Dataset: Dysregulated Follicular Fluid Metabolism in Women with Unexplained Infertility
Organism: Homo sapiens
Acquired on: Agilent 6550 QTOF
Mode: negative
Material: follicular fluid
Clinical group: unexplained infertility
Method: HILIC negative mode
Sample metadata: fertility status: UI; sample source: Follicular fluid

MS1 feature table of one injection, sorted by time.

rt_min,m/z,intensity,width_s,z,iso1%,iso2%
16.46,312.905,3.4e3,85,-,-,-
16.46,158.978,2.5e3,29,-,-,-
16.46,259.920,2.2e3,98,-,-,-
16.46,216.991,1.9e3,40,-,-,-
16.46,192.990,1.8e3,51,-,-,-
16.46,254.986,1.8e3,19,-,-,-
16.46,266.988,1.7e3,39,-,-,-
16.50,198.954,7.0e3,40,-,-,-
16.50,276.932,1.7e3,98,-,-,-
16.57,172.991,1.3e4,34,1,10,-
16.57,179.923,1.8e3,22,-,-,-
16.57,230.904,1.4e3,17,-,-,-
16.62,128.892,5.9e4,20,1,13,108
16.62,132.886,2.7e4,20,-,-,-
16.62,155.911,2.9e3,19,-,-,-
16.62,133.886,2.3e3,22,-,-,-
16.62,157.908,2.0e3,22,-,-,-
16.62,153.868,1.9e3,34,-,-,-
16.67,164.926,6.3e3,62,-,-,-
16.67,130.966,3.1e3,37,-,-,-
16.67,268.967,2.2e3,32,-,-,-
16.67,297.822,1.6e3,19,-,-,-
16.67,299.821,1.5e3,19,-,-,-
16.72,174.955,2.4e4,35,-,-,-
16.72,166.923,2.2e3,34,-,-,-
16.72,270.964,2.1e3,34,1,30,35
16.78,159.845,2.7e4,21,-,-,-
16.81,161.842,2.7e4,21,-,-,-
16.81,163.839,1.5e4,18,-,-,-
16.81,281.068,2.0e3,24,1,19,-
16.81,417.071,1.7e3,18,-,-,-
16.85,165.836,5.5e3,16,-,-,-
16.85,491.194,2.6e3,15,1,25,-
16.85,167.834,1.6e3,19,-,-,-
16.90,166.834,1.4e4,20,-,-,-
16.90,134.868,1.7e3,45,-,-,-
16.97,162.839,1.8e5,24,-,-,-
16.97,164.836,6.0e4,23,-,-,-
16.97,158.846,9.9e3,26,-,-,-
16.99,160.842,1.9e5,119,-,-,-
17.10,174.828,4.6e4,26,-,-,-
17.10,176.825,1.2e4,24,-,-,-
17.12,170.833,1.4e5,24,1,5,78
17.12,168.836,8.7e4,24,-,-,-
17.12,173.831,6.6e3,22,-,-,-
17.12,310.692,1.5e3,9,-,-,-
17.12,178.824,1.4e3,24,-,-,-
17.14,306.698,2.4e3,8,-,-,-
17.14,304.699,1.6e3,6,-,-,-
17.14,446.556,1.5e3,9,-,-,-
17.15,308.694,2.0e3,9,-,-,-
17.15,444.559,1.6e3,8,-,-,-
17.15,136.869,1.4e3,10,-,-,-
17.19,175.828,2.3e3,25,-,-,-
17.31,178.974,1.5e3,6,-,-,-
17.37,253.826,1.8e3,115,-,-,-
17.39,335.929,1.4e3,93,-,-,-
17.41,220.845,3.2e3,115,-,-,-
17.46,175.042,1.2e4,112,1,14,6
17.60,221.842,2.3e4,120,-,-,-
17.65,257.819,2.6e4,116,-,-,-
17.65,261.813,1.4e3,106,-,-,-
17.70,256.822,2.1e3,113,-,-,-
17.74,219.845,3.6e4,122,-,-,-
17.74,217.849,2.5e3,113,-,-,-
17.74,371.905,1.6e3,85,-,-,-
17.77,255.822,2.7e4,117,-,-,-
17.79,198.954,1.8e3,80,-,-,-
17.80,184.876,4.1e3,121,-,-,-
17.80,222.842,2.2e3,101,-,-,-
17.80,249.038,2.0e3,78,-,-,-
17.80,373.903,1.5e3,93,1,21,-
17.84,186.873,2.0e3,92,-,-,-
17.90,247.040,4.6e3,76,-,-,-
17.90,230.956,1.4e3,106,-,-,-
17.93,258.819,2.0e3,113,-,-,-
17.95,259.816,8.4e3,136,-,-,-
18.09,223.839,4.9e3,139,1,12,-
18.16,306.937,2.1e3,96,-,-,-
18.19,330.920,1.4e3,94,-,-,-
18.33,150.860,1.6e3,50,-,-,-
18.36,260.930,1.7e3,68,-,-,-
18.38,184.950,1.7e3,86,-,-,-
18.39,132.884,2.9e3,68,-,-,-
18.50,146.866,2.4e4,97,-,-,-
18.50,228.960,1.8e3,93,-,-,-
18.55,144.869,2.6e4,96,-,-,-
18.55,210.949,2.1e3,92,-,-,-
18.55,256.955,1.4e3,61,-,-,-
18.56,262.784,1.7e3,70,-,-,-
18.58,256.769,1.4e3,68,-,-,-
18.64,182.954,1.7e3,92,-,-,-
18.64,256.954,1.5e3,49,-,-,-
18.69,148.863,8.6e3,91,-,-,-
18.69,128.891,5.8e3,91,-,-,-
18.79,130.888,6.2e3,91,-,-,-
18.89,132.885,2.5e3,21,-,-,-
18.91,150.860,1.7e3,45,-,-,-
18.93,200.920,1.4e3,59,-,-,-
19.03,136.862,2.0e3,21,-,-,-
19.03,168.948,1.6e3,108,-,-,-
19.08,312.881,1.4e3,72,-,-,-
19.13,169.833,1.6e3,102,-,-,-
19.20,303.051,5.8e3,87,-,-,-
19.20,203.082,4.8e3,83,-,-,-
19.20,163.844,1.9e3,11,-,-,-
19.20,356.991,1.5e3,38,-,-,-
19.25,245.093,6.2e4,81,1,15,2
19.25,354.993,1.9e3,55,-,-,-
19.27,201.103,2.3e3,67,-,-,-
19.27,305.048,2.1e3,66,-,-,-
19.30,116.049,2.6e3,64,-,-,-
19.33,177.844,1.3e3,143,-,-,-
19.35,116.035,2.8e3,76,-,-,-
19.60,161.846,2.2e3,46,-,-,-
20.41,161.845,1.9e3,59,-,-,-
21.03,116.037,1.5e3,16,-,-,-
21.03,168.947,1.4e3,36,-,-,-
21.98,168.948,1.5e3,87,-,-,-
22.21,223.839,1.4e3,96,-,-,-
